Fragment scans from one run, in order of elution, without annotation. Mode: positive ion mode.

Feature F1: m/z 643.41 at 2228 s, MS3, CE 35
strong (>30%): 496.2719 397.2385
medium (5-30%): 478.2797 284.0815 468.3431 369.2704 625.4512 365.2413
weak (<5%): 450.2800 379.1249 508.1948 320.2467

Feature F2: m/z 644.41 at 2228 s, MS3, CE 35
strong (>30%): 497.3898 398.1930 496.4320 397.2095 479.3456
medium (5-30%): 626.4284 284.1223 469.3987 370.2596 478.1291 285.1384 365.1353 468.3143 369.4159

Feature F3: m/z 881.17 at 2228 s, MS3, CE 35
strong (>30%): 863.5406 826.5838 860.0295 745.6428
medium (5-30%): 843.8016 565.2283 756.4995 815.4149 730.4377 627.8558 729.8245 865.2910 842.3725

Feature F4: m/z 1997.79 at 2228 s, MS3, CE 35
strong (>30%): 1950.5344 1990.6934 1989.7905
medium (5-30%): 1928.5498 1992.4661 1972.1331 1972.8210 1896.4514 1927.6130 1903.2456 1949.6794 1988.0156 1982.8840 1941.2297

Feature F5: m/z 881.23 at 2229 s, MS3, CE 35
strong (>30%): 847.6756 845.6567 848.7947 863.1058 794.0242
medium (5-30%): 855.7623 835.5637 732.3753 744.4175 860.9391 756.6760 719.7639 864.1606 843.1077

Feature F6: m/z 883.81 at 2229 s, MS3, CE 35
strong (>30%): 865.4202 757.0851 831.1233
medium (5-30%): 780.9465 870.8452 838.2610 609.9832 857.9439 702.0121 844.0634 574.9526 844.7238 869.7780 714.5862

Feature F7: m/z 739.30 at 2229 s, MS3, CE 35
strong (>30%): 667.5119 730.0891 536.5542 668.5828
medium (5-30%): 673.7817 451.2914 554.4507 730.9691 649.5633 537.5837 626.5439 721.4698 555.6596 592.1804

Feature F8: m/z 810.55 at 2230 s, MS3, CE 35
strong (>30%): 697.4937 516.2922 792.7348 793.7031 662.6832 679.5170
medium (5-30%): 499.2280 533.3734 634.3273 261.0975 765.5481 676.6237 698.3327 747.6419

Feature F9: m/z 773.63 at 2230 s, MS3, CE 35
strong (>30%): 753.8195 693.6618 758.2932 739.4434 577.5560 701.7288 221.4551 684.4202 277.8134
medium (5-30%): 764.3421 758.9672 610.2454 569.5523 283.2999

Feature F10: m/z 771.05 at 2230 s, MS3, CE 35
strong (>30%): 709.7002 517.5118 610.1143 689.6125 608.5204
medium (5-30%): 738.8337 565.3784 642.8465 621.4948 681.5850

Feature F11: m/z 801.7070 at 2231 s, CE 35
strong (>30%): 783.8272 789.8604 771.0591 784.5632 788.2960 701.8849 774.0145

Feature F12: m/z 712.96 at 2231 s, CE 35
strong (>30%): 701.9673 583.9672 698.7186 699.3411 692.4564

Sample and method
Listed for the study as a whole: food metagenome, blank sample
Mass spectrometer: LTQ-FT (Thermo Fisher Scientific)
This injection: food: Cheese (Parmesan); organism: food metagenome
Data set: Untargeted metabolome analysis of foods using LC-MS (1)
